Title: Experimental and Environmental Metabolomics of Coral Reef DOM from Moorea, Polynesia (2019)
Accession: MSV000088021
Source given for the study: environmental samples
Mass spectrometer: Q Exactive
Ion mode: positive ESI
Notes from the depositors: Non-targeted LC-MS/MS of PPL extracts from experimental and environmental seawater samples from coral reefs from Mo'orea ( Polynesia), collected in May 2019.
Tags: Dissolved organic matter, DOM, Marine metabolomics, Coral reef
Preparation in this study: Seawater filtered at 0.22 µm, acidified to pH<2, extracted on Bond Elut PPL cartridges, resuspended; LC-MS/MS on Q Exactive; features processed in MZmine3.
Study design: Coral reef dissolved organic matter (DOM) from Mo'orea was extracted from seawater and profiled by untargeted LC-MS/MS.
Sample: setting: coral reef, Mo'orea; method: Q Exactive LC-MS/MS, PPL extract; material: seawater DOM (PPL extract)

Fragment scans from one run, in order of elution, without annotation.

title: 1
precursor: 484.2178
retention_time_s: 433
83.049 / 415
89.060 / 737
99.044 / 399
104.107 / 402
119.086 / 382
121.101 / 406
133.086 / 472
135.081 / 380
145.101 / 749
163.112 / 375
184.074 / 447
191.107 / 625
209.117 / 623
227.108 / 359
241.123 / 379
269.117 / 410
283.133 / 420
297.112 / 380
301.144 / 358
311.128 / 577
325.144 / 415
329.138 / 543
339.123 / 355
343.154 / 479
357.133 / 613
371.148 / 662
371.187 / 368
375.142 / 494
389.159 / 723
399.188 / 370
403.175 / 506
417.150 / 704
431.169 / 375
435.165 / 762
449.173 / 999
467.187 / 363
//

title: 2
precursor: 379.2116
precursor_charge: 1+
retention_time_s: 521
81.070 / 512
86.097 / 507
93.070 / 460
95.086 / 462
107.086 / 465
109.065 / 450
119.086 / 585
121.101 / 500
133.101 / 456
145.101 / 500
149.060 / 811
157.101 / 581
159.117 / 461
171.117 / 496
173.096 / 535
191.070 / 494
191.107 / 703
199.112 / 520
203.107 / 577
227.107 / 731
231.102 / 540
241.123 / 591
245.117 / 499
255.102 / 492
259.133 / 546
269.154 / 647
273.112 / 517
283.169 / 536
287.128 / 737
287.164 / 625
301.144 / 487
301.180 / 609
311.164 / 762
329.175 / 831
343.191 / 504
361.201 / 999
//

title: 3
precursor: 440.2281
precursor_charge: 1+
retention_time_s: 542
81.070 / 456
85.029 / 486
89.060 / 976
95.049 / 321
95.086 / 432
104.107 / 352
107.086 / 394
109.101 / 346
119.086 / 359
121.101 / 331
133.086 / 567
133.101 / 382
145.101 / 334
157.101 / 359
184.073 / 465
225.128 / 379
239.146 / 394
267.139 / 354
271.133 / 414
285.149 / 628
299.128 / 434
299.165 / 351
313.144 / 709
317.176 / 437
327.159 / 442
331.154 / 642
341.139 / 352
345.170 / 859
359.149 / 488
363.181 / 592
373.164 / 754
377.197 / 354
391.174 / 999
405.187 / 728
405.320 / 485
423.203 / 498
//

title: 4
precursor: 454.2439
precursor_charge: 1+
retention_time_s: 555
81.070 / 393
95.049 / 339
95.086 / 372
99.044 / 387
104.107 / 454
107.086 / 443
109.102 / 340
119.086 / 536
121.101 / 464
133.101 / 349
145.101 / 427
147.080 / 370
157.101 / 354
159.081 / 345
161.096 / 431
171.117 / 404
184.073 / 549
187.112 / 392
229.122 / 357
267.138 / 376
281.154 / 362
285.149 / 450
299.164 / 481
313.143 / 407
313.180 / 340
327.159 / 681
341.175 / 397
345.170 / 575
355.155 / 349
359.186 / 646
373.164 / 377
377.156 / 378
387.180 / 795
405.195 / 999
419.206 / 659
437.225 / 406
//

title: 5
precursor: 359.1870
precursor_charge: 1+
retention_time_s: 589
79.054 / 430
81.070 / 646
91.054 / 478
93.070 / 632
95.086 / 659
101.060 / 518
105.070 / 564
107.086 / 531
109.065 / 350
109.101 / 640
119.086 / 684
121.101 / 385
129.055 / 661
131.086 / 411
133.101 / 610
135.081 / 413
137.060 / 421
137.096 / 364
145.102 / 398
147.081 / 541
149.060 / 472
149.096 / 354
157.101 / 373
159.117 / 342
161.096 / 419
161.133 / 629
175.148 / 398
203.143 / 515
221.153 / 997
231.138 / 443
267.138 / 412
281.154 / 417
285.149 / 999
299.164 / 579
327.159 / 881
359.185 / 796
//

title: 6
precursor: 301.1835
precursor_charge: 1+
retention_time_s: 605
81.070 / 379
91.054 / 188
93.070 / 254
95.086 / 545
101.060 / 335
105.070 / 194
107.086 / 260
109.101 / 423
111.044 / 265
111.081 / 193
113.096 / 214
119.086 / 253
121.101 / 286
129.055 / 400
131.086 / 195
133.101 / 269
135.080 / 182
139.075 / 236
145.101 / 202
159.117 / 224
161.132 / 235
173.132 / 221
175.148 / 202
181.159 / 261
203.143 / 233
209.154 / 195
219.138 / 212
221.154 / 364
237.147 / 229
241.121 / 217
241.158 / 212
255.157 / 356
269.117 / 224
269.154 / 255
283.170 / 268
301.181 / 999
//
